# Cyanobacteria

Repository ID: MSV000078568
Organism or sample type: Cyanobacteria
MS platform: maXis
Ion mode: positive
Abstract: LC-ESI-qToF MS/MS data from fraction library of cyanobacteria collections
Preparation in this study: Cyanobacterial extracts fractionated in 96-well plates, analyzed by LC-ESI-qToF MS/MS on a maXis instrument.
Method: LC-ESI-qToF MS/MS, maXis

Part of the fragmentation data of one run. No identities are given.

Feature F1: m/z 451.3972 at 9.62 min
181.0222 25 | 191.0329 18 | 218.1271 29 | 243.0408 22 | 247.2415 17 | 305.8106 18 | 307.1986 16 | 329.0946 19 |
346.2648 16 | 353.2103 17 | 374.2217 17 | 377.2068 40 | 378.2159 19 | 380.1926 23 | 382.2886 16 | 390.1388 16 |
392.2319 100 | 393.2388 52 | 394.2439 43 | 395.2107 51 | 396.2244 17 | 413.3583 17 | 415.2948 16 | 422.0306 19 |
431.8429 20 | 448.2868 48 | 449.3034 84 | 449.3638 28

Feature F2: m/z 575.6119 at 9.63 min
95.1101 34 | 134.0955 35 | 170.0977 38 | 182.8370 32 | 188.0188 37 | 214.1078 33 | 220.1728 37 | 226.9488 32 |
244.1436 34 | 259.1423 33 | 273.1881 34 | 301.1765 33 | 313.1459 33 | 323.1834 51 | 327.2665 32 | 353.6967 32 |
362.6692 32 | 370.2090 33 | 389.2037 33 | 411.3577 34 | 443.4889 35 | 460.2323 43 | 536.2733 35 | 557.6142 38 |
561.2875 41 | 573.3855 78 | 573.4552 100 | 573.5797 34

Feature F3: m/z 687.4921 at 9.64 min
196.9649 6 | 203.1363 7 | 245.1456 7 | 313.2704 8 | 391.1141 6 | 407.2635 8 | 409.1275 14 | 459.2088 9 |
474.2320 9 | 515.2448 6 | 517.4056 12 | 530.2233 7 | 539.2511 8 | 563.3477 7 | 589.3754 7 | 591.2543 7 |
611.2617 100 | 612.2650 55 | 613.2762 29 | 614.2841 11 | 621.4252 8 | 641.2715 18 | 645.4121 9 | 673.3002 22 |
674.3020 7 | 683.4468 9 | 684.4488 20 | 685.4564 39

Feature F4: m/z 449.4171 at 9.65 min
153.0491 14 | 161.1006 17 | 167.0842 15 | 168.0633 15 | 205.1174 15 | 205.7849 15 | 207.1004 14 | 220.1458 15 |
223.1356 13 | 241.1885 13 | 242.8915 14 | 301.0879 14 | 304.2423 16 | 317.2230 13 | 334.3065 13 | 337.1719 33 |
349.3302 17 | 367.2121 14 | 377.2057 28 | 379.2531 16 | 381.3351 15 | 385.9274 14 | 390.3150 14 | 392.2278 94 |
393.2386 100 | 411.2575 13 | 447.2824 21 | 447.3798 14

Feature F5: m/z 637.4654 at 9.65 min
114.8721 15 | 131.0839 24 | 226.9531 24 | 235.1467 15 | 239.1742 15 | 246.1438 15 | 261.1450 17 | 273.1252 15 |
280.1097 18 | 293.2085 16 | 320.2219 15 | 385.2475 25 | 406.2784 15 | 437.2357 15 | 490.2237 15 | 498.3391 16 |
535.2244 15 | 535.2654 40 | 536.2614 23 | 537.2903 16 | 563.2593 100 | 564.2723 69 | 565.2742 37 | 571.3548 17 |
572.4400 16 | 619.4547 22 | 634.2739 24 | 635.4330 35

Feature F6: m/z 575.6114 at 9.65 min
95.0828 12 | 110.8883 15 | 139.0353 13 | 181.1558 14 | 211.0537 21 | 211.2087 12 | 248.1338 13 | 263.0913 17 |
285.2429 25 | 319.1472 12 | 325.2574 13 | 339.2003 12 | 351.1479 13 | 366.2516 14 | 423.2639 12 | 453.9523 16 |
460.2251 16 | 463.2133 13 | 492.9730 13 | 504.8650 13 | 511.3748 17 | 522.3038 12 | 557.4147 13 | 561.2847 24 |
562.2928 13 | 572.3802 18 | 573.4461 100 | 573.5596 14

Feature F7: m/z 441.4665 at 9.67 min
387.2528 8 | 439.3388 100

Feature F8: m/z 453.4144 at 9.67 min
179.1045 18 | 194.1318 20 | 196.0612 17 | 196.8730 17 | 198.0981 19 | 205.1975 21 | 209.1422 19 | 213.0780 17 |
251.1563 18 | 267.9825 17 | 277.9823 17 | 279.0551 17 | 301.2162 18 | 308.0666 18 | 353.3021 27 | 356.2466 18 |
372.2222 17 | 392.2093 21 | 393.2267 17 | 395.2216 43 | 395.2503 32 | 397.2416 20 | 435.3752 17 | 437.3506 17 |
450.3066 20 | 451.2830 100 | 451.3264 35 | 451.4114 18

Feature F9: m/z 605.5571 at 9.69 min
99.9868 30 | 149.0573 31 | 171.0956 29 | 183.1331 28 | 207.0950 29 | 221.0905 32 | 228.0253 48 | 250.0060 75 |
250.0629 32 | 255.2704 36 | 285.1223 28 | 293.1374 67 | 294.1342 40 | 313.2682 68 | 316.2069 34 | 331.1920 31 |
347.2247 31 | 349.1771 36 | 375.2153 37 | 378.2327 29 | 393.1401 31 | 450.3134 29 | 467.3834 30 | 501.3285 29 |
529.3771 45 | 563.0415 33 | 589.4299 40 | 603.4277 100

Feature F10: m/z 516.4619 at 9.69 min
158.9704 11 | 160.1339 15 | 162.0141 14 | 206.0398 24 | 207.0429 11 | 207.0945 10 | 219.0492 39 | 220.0533 11 |
237.1530 9 | 242.9201 11 | 248.0494 15 | 274.0669 100 | 275.0679 21 | 293.2071 11 | 293.2923 10 | 414.2122 11 |
415.2126 10 | 439.3215 10 | 449.2961 14 | 471.2818 15 | 472.2745 11 | 473.3363 10 | 491.4227 10 | 498.3143 36 |
499.3259 17 | 513.3614 23 | 514.3206 9 | 514.3852 24

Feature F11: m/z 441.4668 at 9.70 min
100.0384 5 | 141.1270 5 | 143.1558 5 | 189.0477 5 | 190.0543 5 | 197.1267 5 | 199.1664 5 | 214.0723 5 |
217.1966 5 | 222.0041 5 | 229.1393 5 | 247.1314 5 | 263.1266 5 | 275.1273 9 | 285.1774 6 | 315.2477 6 |
340.3304 5 | 346.3065 9 | 349.2555 5 | 357.7688 5 | 359.0160 5 | 387.2516 14 | 388.2567 11 | 405.3318 5 |
425.3338 5 | 430.3004 5 | 439.2728 6 | 439.3344 100

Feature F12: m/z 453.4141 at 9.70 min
91.0527 17 | 119.0846 23 | 131.0769 20 | 144.1530 24 | 149.0569 20 | 150.0646 18 | 191.0984 21 | 192.0323 25 |
195.0726 22 | 210.1157 18 | 219.1405 19 | 251.1935 18 | 255.1344 18 | 318.2018 18 | 349.2406 20 | 351.2446 20 |
352.3010 19 | 352.8092 18 | 358.2961 18 | 374.2285 21 | 374.2939 18 | 395.2166 36 | 397.2343 29 | 415.3749 20 |
421.3878 18 | 450.3017 32 | 450.7263 20 | 451.2815 100

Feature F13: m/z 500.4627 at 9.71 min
121.1065 49 | 139.0751 48 | 146.1119 48 | 149.0594 59 | 149.0885 51 | 158.9594 51 | 166.0643 58 | 185.0716 59 |
213.1559 67 | 219.0956 48 | 221.1065 49 | 226.0795 53 | 226.9524 100 | 255.1744 55 | 294.9307 57 | 298.1833 48 |
304.8916 55 | 330.1666 48 | 347.1645 54 | 391.3023 77 | 437.8140 55 | 440.3414 54 | 462.3230 56 | 480.1794 55 |
483.1191 48 | 484.2047 52 | 497.3341 70 | 497.3805 69

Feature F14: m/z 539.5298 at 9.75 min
108.0936 38 | 135.1206 36 | 167.0972 36 | 170.1599 34 | 181.0488 31 | 225.1680 31 | 234.8113 40 | 235.1225 35 |
262.1400 40 | 281.1736 31 | 295.2047 52 | 297.1845 33 | 310.1975 36 | 322.0626 40 | 336.9248 34 | 337.0892 36 |
351.2706 35 | 372.9518 35 | 382.3064 31 | 401.7540 37 | 435.6519 35 | 457.5601 39 | 467.0260 31 | 472.8161 39 |
476.3281 47 | 498.3795 32 | 501.3386 32 | 537.3793 100

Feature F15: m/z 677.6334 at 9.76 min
138.0282 35 | 205.0793 25 | 268.1176 25 | 281.1335 22 | 285.1288 23 | 313.2723 45 | 319.1459 21 | 335.2675 39 |
347.1873 27 | 365.1886 24 | 375.2119 20 | 407.2735 33 | 519.3626 100 | 531.2375 28 | 539.4032 23 | 545.3556 23 |
559.3887 22 | 563.3947 29 | 588.1326 21 | 589.3785 36 | 613.4137 20 | 631.4186 92 | 632.3461 30 | 632.4169 62 |
656.3890 23 | 660.4432 30 | 674.4460 29 | 675.4470 69

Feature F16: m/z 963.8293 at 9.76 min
339.1667 10 | 340.1621 4 | 459.2193 8 | 527.2815 6 | 592.2729 6 | 736.3937 100 | 737.3953 46 | 738.3981 7 |
739.4017 4 | 829.5127 4

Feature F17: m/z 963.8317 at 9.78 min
141.0656 6 | 157.0939 11 | 173.0930 5 | 213.0805 6 | 225.1558 6 | 309.1779 7 | 339.1606 12 | 340.1716 9 |
395.3801 6 | 477.2793 6 | 527.2825 8 | 532.4258 6 | 533.2849 6 | 588.2013 6 | 591.2544 6 | 592.2613 6 |
601.4463 6 | 736.3911 100 | 737.3966 60 | 738.3920 22 | 739.4011 9 | 743.8564 6 | 743.9162 6 | 828.5047 24 |
829.5156 6 | 830.5098 8 | 959.4673 6 | 961.4941 11

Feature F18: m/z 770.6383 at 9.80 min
158.9631 22 | 226.9474 33 | 288.0810 37 | 339.1687 34 | 424.2411 19 | 432.2253 24 | 446.1624 22 | 460.2164 20 |
488.2146 100 | 489.2245 41 | 490.2152 23 | 504.2100 27 | 519.2264 19 | 532.2382 48 | 533.2458 19 | 534.2379 21 |
546.2635 32 | 548.2582 29 | 562.2780 21 | 588.2977 24 | 603.3250 24 | 604.3223 37 | 605.3306 23 | 630.3655 20 |
632.3237 30 | 635.3194 19 | 752.4236 54 | 768.4241 27

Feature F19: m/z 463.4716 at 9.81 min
105.9338 36 | 159.1086 35 | 195.1062 37 | 199.1470 35 | 206.7827 47 | 219.1460 55 | 226.2205 40 | 226.9515 40 |
242.2075 44 | 242.2784 38 | 257.2519 36 | 270.2399 50 | 273.2339 41 | 275.1520 40 | 287.2702 41 | 307.8253 35 |
313.3075 35 | 335.2864 40 | 379.6736 35 | 381.3470 50 | 409.2364 52 | 409.3417 36 | 412.4923 36 | 426.3425 35 |
427.3552 47 | 449.3441 40 | 460.3439 41 | 461.3223 100

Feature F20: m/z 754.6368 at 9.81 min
137.8177 25 | 154.9560 27 | 201.0840 25 | 212.0679 29 | 219.1666 28 | 297.1398 27 | 348.3898 27 | 367.2886 29 |
385.4429 25 | 414.2728 27 | 432.2178 31 | 460.2215 54 | 468.2878 41 | 472.2231 29 | 546.3116 26 | 594.3997 25 |
623.3442 26 | 624.3499 26 | 652.4734 29 | 709.4061 53 | 710.3871 74 | 711.3786 100 | 722.4158 44 | 737.2980 27 |
739.4505 30 | 751.4582 56 | 752.3807 60 | 752.4653 68

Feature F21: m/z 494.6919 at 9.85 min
95.0556 83 | 143.0797 63 | 158.1184 77 | 165.0995 81 | 171.1165 86 | 183.1058 78 | 216.0777 80 | 226.9530 70 |
270.3126 63 | 277.2091 69 | 280.0730 77 | 299.2981 73 | 307.1934 64 | 321.1663 69 | 347.3613 69 | 355.2962 94 |
356.8360 73 | 383.3159 63 | 402.7956 64 | 410.0944 63 | 414.8764 64 | 429.2361 70 | 438.4017 83 | 451.3860 77 |
452.2322 73 | 476.2842 69 | 478.3654 86 | 492.3263 100

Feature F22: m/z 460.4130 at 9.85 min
131.0838 48 | 147.0711 51 | 159.1161 56 | 165.0963 54 | 168.0589 52 | 175.1179 59 | 188.1522 68 | 191.1811 55 |
194.1204 47 | 199.2479 51 | 203.1807 91 | 223.0791 49 | 233.0820 73 | 242.2090 71 | 242.2506 53 | 270.2402 87 |
277.0998 54 | 298.2715 76 | 319.2218 55 | 382.3158 73 | 399.3676 53 | 419.3600 53 | 423.3304 100 | 436.3247 51 |
437.2731 51 | 441.3222 53 | 452.2745 55 | 457.3481 56

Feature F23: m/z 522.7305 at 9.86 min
119.0825 67 | 133.0968 57 | 146.1226 71 | 147.0687 72 | 152.0678 65 | 160.0766 61 | 172.0995 67 | 182.0597 60 |
207.0975 65 | 219.2195 64 | 221.1540 64 | 224.0969 75 | 235.1559 64 | 254.0915 59 | 297.1637 72 | 305.7091 63 |
310.1376 60 | 332.7581 60 | 337.2790 59 | 349.1962 60 | 417.3855 65 | 459.2642 65 | 468.4202 75 | 485.3566 100 |
489.4484 59 | 509.3544 60 | 520.2330 61 | 520.5847 87

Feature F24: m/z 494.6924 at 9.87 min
117.0889 98 | 121.0983 49 | 165.1199 48 | 170.0825 41 | 172.9818 42 | 191.0993 45 | 194.1156 45 | 227.2072 45 |
235.1049 71 | 242.2799 68 | 247.1356 42 | 270.3132 100 | 271.3102 41 | 285.2797 92 | 288.9150 50 | 293.2050 50 |
294.3649 50 | 296.0748 42 | 318.7396 42 | 321.1641 50 | 367.4462 41 | 378.7989 45 | 389.9823 41 | 453.2986 69 |
475.6651 42 | 491.3720 57 | 492.3435 42 | 492.4101 67

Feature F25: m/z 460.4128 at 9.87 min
94.9648 32 | 149.0287 36 | 164.0705 36 | 166.0471 34 | 183.1389 39 | 205.1295 33 | 214.1774 40 | 233.0754 37 |
233.2135 34 | 261.2521 43 | 288.1760 36 | 298.2799 65 | 316.2111 36 | 333.8822 34 | 335.1854 44 | 344.2204 38 |
349.2608 38 | 351.2909 33 | 381.3071 35 | 382.3067 37 | 383.2707 43 | 414.0959 38 | 423.3181 100 | 427.3477 35 |
441.3385 33 | 457.4167 38 | 458.2173 35 | 458.3167 40

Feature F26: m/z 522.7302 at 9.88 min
141.0165 38 | 148.1187 36 | 149.0600 38 | 161.0431 40 | 165.1225 32 | 172.1393 35 | 186.1327 31 | 198.1125 34 |
202.0539 31 | 257.0995 32 | 257.1218 34 | 271.1562 44 | 271.3069 34 | 295.1098 33 | 347.2996 31 | 363.2500 34 |
372.7570 34 | 388.2352 36 | 389.3027 32 | 403.3086 31 | 475.3049 33 | 488.3193 34 | 488.4468 31 | 491.9766 38 |
505.3870 67 | 519.4072 46 | 520.3664 100 | 520.8424 34

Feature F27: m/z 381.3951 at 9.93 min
97.0629 53 | 109.0995 53 | 119.0848 63 | 126.1342 50 | 144.1001 81 | 167.1074 100 | 172.0395 54 | 175.9064 58 |
193.1622 78 | 203.1439 48 | 213.0806 50 | 239.1774 48 | 255.0729 48 | 256.2122 54 | 272.0277 63 | 286.7138 58 |
287.1588 54 | 295.1019 56 | 301.1156 50 | 312.1283 49 | 326.1328 48 | 328.0908 61 | 328.1956 57 | 337.8057 48 |
365.1403 52 | 367.2198 51 | 373.2131 53 | 379.3104 93

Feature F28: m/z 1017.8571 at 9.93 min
659.2812 100 | 660.2847 43 | 661.2884 11

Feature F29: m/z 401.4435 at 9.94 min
95.0828 56 | 98.0655 54 | 107.0840 70 | 143.0845 59 | 145.1010 63 | 157.0990 59 | 163.1102 58 | 173.0958 79 |
175.1141 100 | 176.1969 59 | 179.1816 58 | 192.1125 52 | 201.1489 54 | 208.1013 54 | 234.1955 53 | 253.1963 61 |
268.0245 58 | 271.2142 54 | 278.2109 65 | 287.0914 56 | 293.3505 53 | 326.3344 94 | 327.6946 56 | 360.3035 54 |
365.3365 65 | 394.3481 68 | 399.3262 91 | 399.3837 70

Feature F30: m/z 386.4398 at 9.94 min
105.0692 5 | 348.3224 100 | 349.3227 12 | 384.3204 8

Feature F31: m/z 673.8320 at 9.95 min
348.3232 100 | 349.3262 22

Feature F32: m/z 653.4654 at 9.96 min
256.2620 5 | 326.3401 100 | 327.3424 25 | 422.2458 4 | 503.2424 8 | 504.2429 5 | 549.2842 8 | 550.2883 5 |
566.2885 8 | 593.2727 4 | 635.2810 6 | 636.2917 5 | 651.4401 10

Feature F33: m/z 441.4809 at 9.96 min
110.1017 71 | 113.0217 75 | 131.0885 65 | 132.0793 66 | 149.1274 70 | 158.9605 63 | 163.1432 62 | 175.1469 67 |
185.0664 66 | 187.1519 63 | 191.1894 71 | 211.1443 61 | 214.1774 84 | 214.1978 67 | 216.1802 67 | 221.1511 72 |
287.2356 86 | 303.2573 65 | 304.2355 70 | 310.3026 61 | 383.8346 67 | 399.3818 61 | 412.2861 70 | 423.3538 100 |
425.1678 74 | 437.4814 78 | 439.1732 68 | 439.3393 80

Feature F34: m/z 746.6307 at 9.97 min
226.9622 26 | 381.3002 29 | 419.3128 23 | 419.3469 42 | 421.3066 30 | 422.2974 27 | 423.3079 42 | 424.3028 24 |
460.2146 23 | 468.2268 34 | 488.2168 92 | 504.2114 63 | 532.2430 38 | 533.2415 23 | 534.2383 29 | 644.3362 57 |
645.3475 28 | 646.3372 24 | 672.3610 28 | 677.4668 39 | 678.4608 36 | 679.4726 24 | 699.4423 23 | 709.3814 100 |
710.3912 26 | 728.4257 28 | 743.4678 29 | 744.4878 27

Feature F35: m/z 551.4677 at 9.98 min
127.1512 72 | 133.0625 68 | 152.0856 75 | 159.1165 75 | 165.0913 62 | 184.1120 64 | 207.0920 93 | 241.0990 80 |
245.2331 70 | 247.1693 61 | 270.2777 64 | 274.0208 70 | 278.2642 62 | 295.1499 70 | 303.1916 61 | 304.1801 65 |
341.2054 62 | 343.1383 67 | 383.0786 65 | 397.6515 74 | 444.2936 78 | 449.2240 70 | 482.3590 88 | 494.7382 90 |
509.4237 78 | 548.3920 62 | 549.2745 65 | 549.3649 100

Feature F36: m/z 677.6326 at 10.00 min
211.0540 5 | 226.9486 6 | 348.3220 20 | 349.1999 4 | 349.3250 14 | 394.2708 6 | 407.2736 13 | 477.3136 7 |
517.3496 12 | 518.3455 6 | 519.3654 6 | 533.3879 4 | 550.2838 5 | 557.3737 5 | 561.3877 5 | 629.3956 7 |
630.4047 6 | 631.4205 8 | 632.4261 5 | 641.4402 5 | 643.4520 5 | 657.4315 4 | 659.4426 4 | 674.4345 5 |
675.2750 8 | 675.4415 100

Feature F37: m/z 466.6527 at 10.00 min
91.0528 39 | 107.0819 40 | 111.0750 37 | 138.0958 37 | 148.1206 36 | 156.1176 37 | 161.1310 50 | 179.1043 36 |
183.0991 40 | 199.1722 43 | 205.1972 39 | 221.1541 35 | 252.1347 42 | 261.2094 38 | 268.1516 40 | 270.3160 37 |
306.1513 51 | 331.3401 47 | 360.8855 49 | 399.2723 42 | 425.3361 40 | 431.2096 45 | 447.3064 72 | 448.3931 47 |
463.3381 54 | 464.1655 50 | 464.3048 40 | 464.3729 100

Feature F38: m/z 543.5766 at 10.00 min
107.0552 30 | 123.0771 31 | 129.0636 31 | 133.1015 32 | 135.1136 37 | 158.9605 30 | 163.1076 31 | 177.0883 52 |
195.1701 31 | 198.2239 35 | 221.1126 39 | 246.1064 33 | 252.1252 36 | 275.0760 30 | 287.2027 34 | 313.2017 34 |
319.2219 30 | 333.1685 34 | 362.7633 30 | 376.1333 40 | 399.2802 36 | 409.1439 34 | 474.4011 44 | 494.7423 34 |
505.3623 88 | 512.3326 33 | 529.3780 36 | 541.4043 100

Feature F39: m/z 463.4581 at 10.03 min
127.1106 41 | 138.0536 41 | 147.0783 54 | 153.0516 41 | 158.9604 43 | 166.0590 86 | 187.0073 53 | 198.1201 52 |
209.0871 51 | 214.1277 42 | 228.1402 42 | 235.1313 51 | 242.2838 93 | 247.2441 58 | 259.2090 45 | 275.0659 47 |
277.1925 45 | 395.0595 43 | 415.0019 43 | 422.9378 44 | 423.3120 79 | 425.3324 43 | 444.4105 59 | 445.3676 47 |
447.3313 50 | 460.2947 100 | 460.3597 59 | 461.3129 51

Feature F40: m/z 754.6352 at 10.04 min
164.0681 11 | 165.0758 16 | 245.1486 8 | 271.1255 9 | 281.0597 10 | 302.3081 8 | 319.0795 9 | 326.8123 9 |
348.2260 9 | 355.1873 9 | 364.1936 9 | 391.1292 11 | 391.1646 9 | 391.6805 9 | 432.2198 10 | 444.2226 10 |
598.8815 9 | 629.3658 9 | 670.4137 10 | 707.4145 11 | 708.3918 11 | 709.3851 20 | 710.2312 10 | 711.3765 14 |
724.3998 9 | 751.4757 16 | 751.5336 12 | 752.4258 100

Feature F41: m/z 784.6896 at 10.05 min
339.1660 100 | 340.1670 35 | 348.2497 25 | 349.2536 15 | 431.2276 13 | 455.3466 9 | 459.2216 83 | 460.2238 28 |
461.2400 9 | 477.2403 24 | 478.2298 12 | 597.3663 42 | 598.3672 15 | 625.3581 10 | 781.4986 17 | 781.5190 10 |
782.5104 16

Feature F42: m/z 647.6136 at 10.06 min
138.0279 16 | 145.1009 16 | 172.0472 16 | 198.0585 16 | 211.0542 16 | 279.1912 24 | 282.1854 19 | 284.1916 16 |
313.2675 27 | 326.2369 16 | 326.3390 95 | 334.2046 25 | 341.2344 26 | 351.2484 16 | 363.2143 25 | 369.1826 17 |
389.2304 22 | 519.3495 33 | 559.3560 19 | 561.2872 16 | 613.3857 16 | 627.2256 17 | 630.4340 18 | 635.2968 21 |
644.3539 19 | 644.4641 55 | 645.3668 21 | 645.4596 100

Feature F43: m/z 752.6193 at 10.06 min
157.0839 26 | 165.0515 26 | 187.0427 26 | 315.1927 31 | 326.3304 33 | 341.0741 47 | 373.0975 27 | 374.3480 26 |
391.1097 60 | 422.3078 28 | 424.2430 29 | 432.2220 69 | 433.2201 41 | 460.2253 35 | 472.1176 50 | 479.2403 38 |
584.3364 33 | 646.3255 31 | 648.3320 36 | 669.4078 29 | 709.3790 100 | 710.3846 86 | 711.3835 68 | 713.4121 48 |
749.4200 28 | 749.4801 40 | 749.5268 29 | 750.4176 35

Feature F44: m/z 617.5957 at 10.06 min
117.0690 21 | 124.0749 20 | 145.0985 22 | 173.0996 23 | 184.0226 22 | 186.1319 19 | 263.1590 47 | 277.2223 20 |
279.1932 20 | 289.1761 27 | 291.1931 30 | 313.2710 76 | 329.2409 28 | 330.2416 36 | 331.2516 26 | 339.1937 19 |
361.2325 43 | 363.2197 22 | 375.2034 19 | 375.2959 22 | 467.4177 22 | 515.2572 20 | 561.4139 30 | 601.4396 59 |
602.4473 23 | 603.4633 26 | 614.4475 22 | 615.4251 100

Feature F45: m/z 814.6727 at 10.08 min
148.0724 24 | 260.1977 32 | 272.0853 22 | 420.1167 30 | 466.5317 21 | 494.5595 20 | 504.2484 74 | 505.2476 32 |
506.2461 57 | 528.2909 40 | 576.2710 34 | 577.2801 21 | 578.2573 21 | 604.3005 25 | 612.3812 100 | 613.3896 23 |
618.3186 22 | 646.3546 25 | 676.3555 34 | 677.4594 25 | 678.4659 20 | 728.3854 35 | 730.3956 21 | 731.3875 21 |
796.4502 57 | 797.4503 43 | 798.4518 24 | 799.4493 21

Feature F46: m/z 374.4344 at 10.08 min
84.0153 47 | 105.0779 100 | 122.0965 49 | 125.0925 49 | 132.9752 56 | 141.0444 64 | 149.1330 70 | 150.0428 74 |
161.1335 52 | 163.1051 58 | 163.1483 55 | 183.7771 45 | 219.1194 52 | 251.1938 45 | 253.1217 64 | 259.0842 45 |
318.1666 51 | 325.1882 49 | 329.2402 35 | 331.1662 68 | 331.7713 60 | 333.2754 68 | 334.2709 49 | 372.2819 40

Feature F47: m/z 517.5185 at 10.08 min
50.9587 38 | 147.1170 38 | 164.0750 42 | 166.0824 37 | 181.1585 53 | 215.1396 46 | 235.8309 46 | 240.0647 42 |
245.1487 41 | 258.2519 38 | 270.2775 40 | 280.1930 37 | 292.8632 37 | 294.0600 38 | 308.1151 38 | 330.0262 41 |
355.2663 45 | 361.2259 41 | 375.2755 38 | 401.7139 43 | 415.0387 42 | 416.1261 42 | 452.4228 41 | 479.3530 45 |
500.4029 40 | 509.1404 40 | 515.3503 100 | 515.4036 86

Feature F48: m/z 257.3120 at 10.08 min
109.0994 4 | 117.0874 4 | 129.0930 5 | 135.1136 5 | 145.1201 5 | 183.1490 6 | 185.1070 4 | 228.8353 6 |
228.9256 5 | 229.2134 100 | 230.2179 20 | 231.2164 4 | 247.2260 9 | 248.2259 6

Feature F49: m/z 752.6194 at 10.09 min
170.1156 25 | 185.0691 22 | 211.1038 22 | 246.0814 25 | 250.8816 24 | 270.0976 24 | 315.1950 43 | 334.1392 22 |
341.2126 24 | 342.0799 33 | 382.1632 29 | 387.1013 23 | 440.2615 28 | 478.2280 26 | 482.2581 31 | 536.2539 22 |
549.7687 25 | 555.2283 22 | 624.9998 23 | 646.3290 37 | 683.4785 24 | 693.3447 22 | 709.3740 100 | 710.3792 65 |
711.3748 74 | 748.4255 23 | 749.4203 51 | 750.4029 31

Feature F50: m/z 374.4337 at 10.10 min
89.9490 73 | 123.8358 68 | 134.0424 88 | 148.0190 70 | 150.1795 100 | 155.0825 67 | 171.8126 72 | 207.9723 62 |
214.0523 65 | 223.0615 88 | 235.0554 62 | 279.1049 78 | 283.2433 73 | 293.2246 65 | 328.3474 58 | 331.2136 77 |
333.1507 67 | 334.2718 63 | 337.3525 98 | 354.3144 72 | 356.2577 70 | 372.2467 55

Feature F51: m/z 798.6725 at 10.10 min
149.0621 41 | 158.9588 42 | 162.0596 43 | 179.1124 42 | 184.0472 53 | 193.0821 44 | 221.0004 42 | 261.1466 47 |
276.1435 52 | 303.1154 41 | 326.3488 41 | 339.1681 42 | 382.3039 41 | 386.2602 46 | 390.9610 42 | 504.2468 61 |
507.2452 58 | 512.2669 45 | 572.2834 44 | 589.3039 41 | 590.2729 43 | 616.4515 58 | 629.3069 50 | 659.4471 66 |
748.4734 43 | 778.4493 41 | 796.4321 98 | 796.4836 100
